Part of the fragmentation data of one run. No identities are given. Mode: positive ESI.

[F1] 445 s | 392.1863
86.0961: 18
216.0875: 100
216.1394: 16
228.1545: 17
240.0874: 49
246.0985: 18
300.1086: 63

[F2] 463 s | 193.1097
92.0234: 5
107.0487: 24
135.0437: 100
147.9559: 6
165.0744: 6
170.1334: 5

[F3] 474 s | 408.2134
120.0805: 100
121.0832: 63
146.8443: 40
344.2794: 43
398.8369: 34

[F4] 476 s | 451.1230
89.9752: 6
93.8868: 6
101.3994: 6
137.0229: 100
173.5015: 42
173.5208: 21
216.5976: 6

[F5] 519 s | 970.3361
154.0496: 2
169.0031: 2
177.1135: 2
180.0289: 5
222.0587: 3
248.0379: 4
268.0636: 4
294.0446: 3
294.0862: 2
299.0004: 4
316.0045: 6
327.8193: 2
331.0266: 100
333.0428: 10
356.0584: 2
357.0419: 21
359.0575: 6
374.0699: 7
375.0531: 19
403.0491: 6
420.0745: 85
511.6092: 2
599.8002: 3
602.7339: 3
766.7704: 3

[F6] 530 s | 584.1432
153.0178: 15
177.0540: 5
208.0426: 7
209.0264: 11
254.0480: 100
270.0804: 3

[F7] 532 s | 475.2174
109.0642: 9
119.0852: 4
127.0750: 2
133.1010: 2
137.0957: 3
141.0176: 4
147.1160: 2
151.1115: 3
161.1320: 4
171.1163: 3
179.1422: 3
181.1219: 9
189.1268: 14
201.1237: 3
203.1015: 2
207.1375: 37
225.1479: 5
297.0752: 2
313.1068: 100
313.1502: 2

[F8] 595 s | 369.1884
110.9022: 5
119.0488: 9
147.0437: 16
151.0381: 5
175.0386: 49
180.0220: 5
207.0647: 45
207.1011: 24
245.0454: 10
271.0602: 10
283.0598: 64
308.0664: 8
330.3178: 5
356.1826: 5
369.1879: 100

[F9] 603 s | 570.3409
91.4368: 3
105.5485: 3
173.5017: 12
184.0730: 100
278.2001: 4

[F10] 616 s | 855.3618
249.1457: 11
293.1357: 35
311.1451: 7
335.1468: 3
353.1571: 17
397.1469: 100
437.2143: 10
481.2050: 13

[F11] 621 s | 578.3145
524.2877: 4
542.2932: 13
560.3029: 15
578.3140: 100

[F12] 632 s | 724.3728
303.3212: 5
336.1759: 4
508.2832: 5
526.2985: 37
544.3088: 76
546.5886: 4
562.3203: 100
706.3569: 5
724.3721: 76

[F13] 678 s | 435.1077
111.9494: 5
167.9902: 5
231.8702: 6
241.0495: 13
270.0522: 7
282.0535: 10
385.9133: 5
403.0819: 10
435.1074: 100

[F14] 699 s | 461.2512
86.8870: 2
231.7755: 3
299.0918: 29
461.2511: 100

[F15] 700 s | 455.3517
128.0702: 7
194.1536: 23
200.7954: 6
201.1297: 6
240.1593: 100
268.1577: 5

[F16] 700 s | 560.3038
82.9022: 5
200.8799: 5
219.1366: 6
325.9525: 5
414.7392: 5
524.2859: 8
542.2946: 23
560.3046: 100

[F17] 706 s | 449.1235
202.9536: 5
255.0638: 10
267.7706: 6
279.9763: 6
282.0520: 11
284.0696: 10
290.1360: 7
372.0112: 5
417.0963: 9
449.1236: 100

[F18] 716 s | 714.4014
151.9934: 5
157.8566: 5
257.0829: 8
266.0693: 16
267.0680: 100
271.0638: 6
284.0792: 15
285.0786: 43
315.8286: 5
348.1487: 16
349.1467: 49
366.1599: 12
367.1577: 36
384.1688: 9

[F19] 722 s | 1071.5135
271.0419: 3
299.1982: 12
443.2355: 3
461.2507: 15
485.2533: 2
503.1754: 3
503.2619: 100
547.2516: 67

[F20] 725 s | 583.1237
151.0387: 100
216.9016: 3
281.2247: 6
299.2377: 15
317.2486: 7
378.0829: 4
405.0980: 12
433.0898: 12
443.1337: 4
493.1291: 10
509.1246: 10
537.1193: 30
549.0831: 4
565.1113: 9

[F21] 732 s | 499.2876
114.1211: 6
222.7625: 6
337.2366: 11
499.2880: 100

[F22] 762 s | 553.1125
81.9661: 5
109.9106: 7
184.0730: 59
185.0768: 9
213.8492: 7
220.7420: 7
271.0608: 19
361.0713: 22
368.3230: 9
391.8948: 8
455.0754: 11
553.1136: 100

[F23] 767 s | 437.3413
114.9731: 6
292.2018: 100
334.1678: 13
414.1263: 7

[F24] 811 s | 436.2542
113.0593: 100
146.6799: 5
173.5016: 23
173.5199: 10
196.6387: 4
247.1999: 5

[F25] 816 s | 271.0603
92.1279: 3
105.9455: 3
125.0636: 3
141.8910: 3
210.7774: 3
271.0600: 100

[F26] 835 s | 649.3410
173.4999: 12
173.5215: 6
173.5279: 5
190.6888: 3
196.2779: 4
212.6922: 3
247.6925: 4
487.2875: 48
649.3402: 100

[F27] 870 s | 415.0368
119.0851: 55
130.9916: 12
217.0785: 5
246.1302: 4
276.0432: 23
340.0052: 100

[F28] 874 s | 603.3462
135.0708: 4
138.8445: 4
457.4907: 4
462.2607: 5
464.2952: 8
465.3043: 5
466.3142: 36
482.3117: 6
483.3175: 8
484.3238: 45
567.3254: 18
585.2376: 3
585.3373: 100
603.3470: 76

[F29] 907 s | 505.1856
105.9842: 4
177.0698: 4
223.0061: 4
226.1770: 4
263.9937: 4
321.0778: 8
330.2704: 4
359.0295: 5
410.7948: 4
487.1746: 13
505.1860: 100

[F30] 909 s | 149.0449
90.9234: 16
91.0569: 86
93.0358: 54
105.0332: 21
111.0439: 38
121.0281: 100
121.0392: 82

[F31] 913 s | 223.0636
91.0574: 24
102.1949: 19
106.1298: 19
153.5847: 19
160.6956: 22
173.5128: 100
209.0113: 38

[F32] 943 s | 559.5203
123.1165: 22
201.9237: 5
311.8344: 6
420.3833: 29
486.4310: 100
506.2162: 6
559.5191: 38

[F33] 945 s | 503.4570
111.0267: 4
123.1164: 28
364.3217: 35
430.3683: 100
503.4573: 23

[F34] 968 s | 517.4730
99.1216: 6
123.1164: 60
194.8425: 6
360.1818: 7
378.3351: 21
444.3841: 100
517.4738: 60

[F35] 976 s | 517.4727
82.9101: 5
123.1164: 55
378.3368: 23
444.3838: 100
517.4744: 36

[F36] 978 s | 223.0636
117.7941: 9
161.9087: 9
173.5107: 100
180.5018: 8
209.0118: 26

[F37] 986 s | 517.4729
123.1165: 32
173.9655: 5
378.3369: 19
444.3838: 100
517.4735: 30

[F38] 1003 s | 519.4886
123.1171: 56
210.1488: 2
380.3546: 20
418.4067: 6
446.2941: 2
446.4019: 100
446.4702: 3
519.4915: 47

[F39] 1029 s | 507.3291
82.0116: 3
119.9844: 2
135.0757: 3
164.2080: 2
322.0000: 3
328.6613: 2
372.1566: 3
507.3293: 100

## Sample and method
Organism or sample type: Sorghum bicolor
Acquired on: Orbitrap Fusion
Study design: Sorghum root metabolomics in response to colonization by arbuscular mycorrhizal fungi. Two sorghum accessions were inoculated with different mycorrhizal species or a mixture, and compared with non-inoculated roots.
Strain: accession PI29
Material: root
Method: HSS T3 reversed-phase LC, positive ESI, Orbitrap Fusion
Dataset: Sorghum Root Metabolomics
